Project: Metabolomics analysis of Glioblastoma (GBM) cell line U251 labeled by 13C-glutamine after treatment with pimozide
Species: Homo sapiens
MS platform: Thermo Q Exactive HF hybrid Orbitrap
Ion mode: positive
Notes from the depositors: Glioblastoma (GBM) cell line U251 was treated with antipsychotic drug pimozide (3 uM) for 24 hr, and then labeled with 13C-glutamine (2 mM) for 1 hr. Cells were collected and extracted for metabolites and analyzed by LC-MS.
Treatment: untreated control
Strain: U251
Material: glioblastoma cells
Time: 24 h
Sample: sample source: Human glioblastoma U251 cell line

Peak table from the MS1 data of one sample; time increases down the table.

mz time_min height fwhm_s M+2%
204.086 7.66 3.9e5 3 -
271.115 7.67 5.9e5 38 -
205.081 7.68 2.6e5 3 -
299.121 7.71 5.7e5 3 -
164.930 7.73 9.0e5 3 -
180.904 7.73 2.1e5 3 -
168.064 7.73 1.6e5 7 -
132.077 7.73 8.3e5 6 -
273.037 7.73 1.8e5 3 -
249.071 7.74 3.7e5 3 -
191.066 7.74 5.0e5 3 -
262.906 7.74 1.0e6 4 -
278.880 7.74 2.5e5 5 -
382.865 7.74 1.9e5 5 -
360.883 7.75 3.1e5 3 -
124.937 7.75 1.5e5 5 -
120.966 7.75 3.7e5 3 -
116.010 7.75 2.7e5 3 -
338.901 7.76 5.1e5 3 -
158.922 7.76 6.4e5 5 -
204.086 7.76 4.7e5 2 -
458.860 7.76 2.8e5 3 -
436.878 7.76 2.1e5 2 -
256.899 7.76 2.1e5 3 -
293.097 7.76 4.1e5 3 -
144.982 7.76 3.1e5 8 -
186.076 7.76 1.9e5 2 -
176.961 7.76 1.9e5 3 -
227.127 7.76 1.7e5 5 -
138.054 7.76 1.5e5 2 -
428.036 7.77 1.1e6 5 -
424.102 7.77 1.7e5 3 -
352.196 7.78 1.9e5 4 -
429.039 7.78 1.5e5 5 -
336.201 7.78 2.4e5 4 -
450.018 7.78 2.0e5 6 -
292.175 7.78 1.5e5 4 -
340.196 7.78 1.4e5 4 -
278.159 7.78 2.4e5 4 -
615.152 7.78 1.8e5 3 -
489.114 7.78 1.8e5 3 -
290.159 7.78 1.7e5 4 -
228.099 7.78 5.6e5 5 -
136.062 7.78 4.9e5 8 -
589.044 7.78 4.6e5 3 -
135.066 7.78 2.0e5 4 -
584.088 7.79 9.6e5 4 -
258.110 7.79 2.4e5 3 -
405.009 7.79 6.5e5 4 -
152.093 7.79 2.7e5 5 -
116.070 7.79 2.4e5 6 -
236.149 7.79 1.7e5 3 -
268.104 7.79 4.0e5 5 -
324.058 7.80 1.8e5 4 -
198.027 7.80 1.8e5 4 -
263.123 7.80 2.0e5 3 -
385.128 7.81 2.3e5 5 -
180.105 7.81 3.1e5 204 -
422.035 7.82 3.7e5 5 -
303.047 7.83 2.3e5 3 -
104.070 7.84 3.4e5 5 -
327.596 7.84 1.8e5 4 -
123.084 7.84 3.3e5 4 -
345.129 7.85 3.7e5 137 -
188.139 7.85 3.0e5 3 -
357.130 7.85 2.0e5 31 -
283.094 7.85 1.6e5 52 -
225.052 7.85 1.5e5 50 -
245.056 7.87 4.4e5 3 -
327.119 7.87 1.5e5 51 -
287.089 7.88 6.3e5 52 -
343.115 7.88 1.7e5 53 -
197.079 7.89 3.4e5 81 -
187.001 7.90 6.0e5 10 -
208.982 7.90 2.4e5 8 -
140.994 7.90 1.9e5 8 -
147.168 7.91 1.9e5 94 -
246.181 7.94 7.5e5 6 -
427.094 7.94 2.2e5 3 12
205.154 7.96 7.4e5 5 -
308.082 8.00 3.9e5 4 -
260.196 8.00 1.9e5 4 -
310.590 8.00 1.7e5 3 -
312.099 8.00 1.5e5 3 -
218.186 8.01 2.0e5 7 -
618.173 8.01 6.7e5 3 -
635.139 8.01 2.0e5 3 -
277.031 8.02 9.9e5 5 -
299.013 8.02 7.7e5 5 -
320.995 8.02 1.5e5 5 -
294.058 8.02 4.5e5 5 -
170.092 8.17 1.7e5 22 -
598.068 8.18 3.7e5 4 -
405.008 8.18 1.7e5 4 -
444.031 8.24 1.7e5 7 -
404.025 8.24 1.7e5 8 -
160.181 8.29 1.4e5 41 -
80.948 8.32 1.7e5 1 -
173.985 8.37 1.8e5 33 -
341.002 8.42 1.2e6 5 -
362.984 8.42 3.2e5 5 -
322.992 8.42 6.8e5 4 -
358.029 8.43 2.1e5 5 -
371.013 8.45 1.6e5 4 -
841.944 8.53 1.5e5 1 -
459.224 8.54 1.5e5 12 -
843.693 8.54 1.4e5 2 -
191.076 8.54 3.4e5 3 -
148.110 8.54 2.2e5 3 -
84.081 8.55 7.7e5 3 -
129.102 8.55 5.4e5 3 -
841.777 8.61 1.8e5 1 -
179.062 8.63 2.4e5 4 -
157.073 8.64 3.9e5 4 -
200.040 8.64 2.2e5 4 -
93.045 8.64 1.7e5 3 -
194.033 8.64 4.3e5 3 -
95.060 8.64 2.0e5 4 -
841.777 8.65 1.6e5 3 -
129.138 8.67 4.8e5 136 -
841.693 8.67 1.8e5 1 -
158.092 8.68 3.0e5 4 -
841.859 8.68 1.7e5 1 -
197.101 8.68 1.0e6 4 -
349.230 8.68 4.7e5 3 -
130.097 8.69 3.5e5 4 -
213.074 8.69 1.7e5 4 -
176.116 8.69 5.5e5 4 -
70.065 8.69 1.6e5 4 -
841.691 8.70 1.5e5 2 -
309.165 8.70 1.6e5 4 -
133.097 8.74 5.5e5 4 -
116.070 8.74 4.9e5 8 -
487.214 8.76 4.8e5 4 -
325.160 8.77 3.5e5 4 -
268.104 8.80 7.6e5 17 -
419.192 8.92 1.7e5 24 -
204.134 8.93 1.6e5 4 -
161.128 8.95 1.1e6 4 -
144.102 8.95 3.1e5 4 -
419.188 8.96 1.5e5 2 -
246.156 9.04 1.7e5 4 -
144.063 9.07 2.0e5 26 -
265.112 9.10 3.4e5 11 -
69.045 9.12 2.8e5 176 -
211.094 9.13 2.5e5 83 -
159.149 9.14 1.6e5 8 -
74.096 9.15 3.9e5 25 -
222.112 9.15 1.1e6 2 -
309.137 9.15 5.2e5 1 -
170.081 9.15 4.9e5 1 -
206.151 9.15 3.9e5 1 -
620.933 9.15 2.8e5 1 -
180.088 9.15 2.6e5 1 -
146.117 9.15 2.2e5 1 -
142.122 9.15 2.2e5 1 -
252.162 9.15 1.7e5 4 -
271.181 9.15 1.6e5 1 -
96.044 9.15 1.4e5 4 -
204.123 9.16 1.1e6 1 -
129.052 9.16 8.8e5 1 -
136.062 9.16 7.7e5 1 -
327.596 9.16 5.9e5 3 -
420.761 9.16 4.7e5 1 -
152.070 9.16 4.3e5 2 -
308.090 9.16 3.2e5 1 -
156.076 9.16 2.7e5 2 -
88.112 9.16 2.6e5 1 -
174.149 9.16 2.6e5 25 -
192.159 9.16 2.5e5 1 -
116.107 9.16 2.3e5 1 -
124.097 9.16 2.0e5 1 -
118.122 9.16 1.9e5 2 -
313.106 9.16 1.6e5 58 -
139.050 9.16 1.5e5 5 -
101.107 9.16 1.5e5 1 -
107.070 9.16 1.5e5 1 -
86.096 9.16 1.4e5 1 -
202.180 9.16 1.2e6 3 -
102.128 9.16 9.9e5 8 -
89.071 9.16 2.7e5 7 -
330.104 9.16 2.6e5 3 -
192.102 9.16 1.7e5 5 -
104.070 9.16 1.5e5 62 -
509.005 9.16 1.7e5 64 -
419.165 9.16 1.5e5 20 -
110.060 9.16 1.4e5 2 -
209.092 9.17 2.1e5 3 -
327.141 9.19 3.2e5 84 -
291.069 9.19 8.9e5 2 -
284.098 9.19 8.8e5 2 -
306.080 9.19 8.0e5 2 -
307.043 9.19 5.7e5 2 8
322.054 9.19 4.8e5 2 -
137.046 9.19 4.4e5 2 -
152.056 9.19 3.1e5 2 -
229.202 9.19 2.3e5 7 -
269.088 9.19 1.5e5 2 -
189.052 9.20 2.1e5 3 -
168.123 9.20 7.7e5 3 -
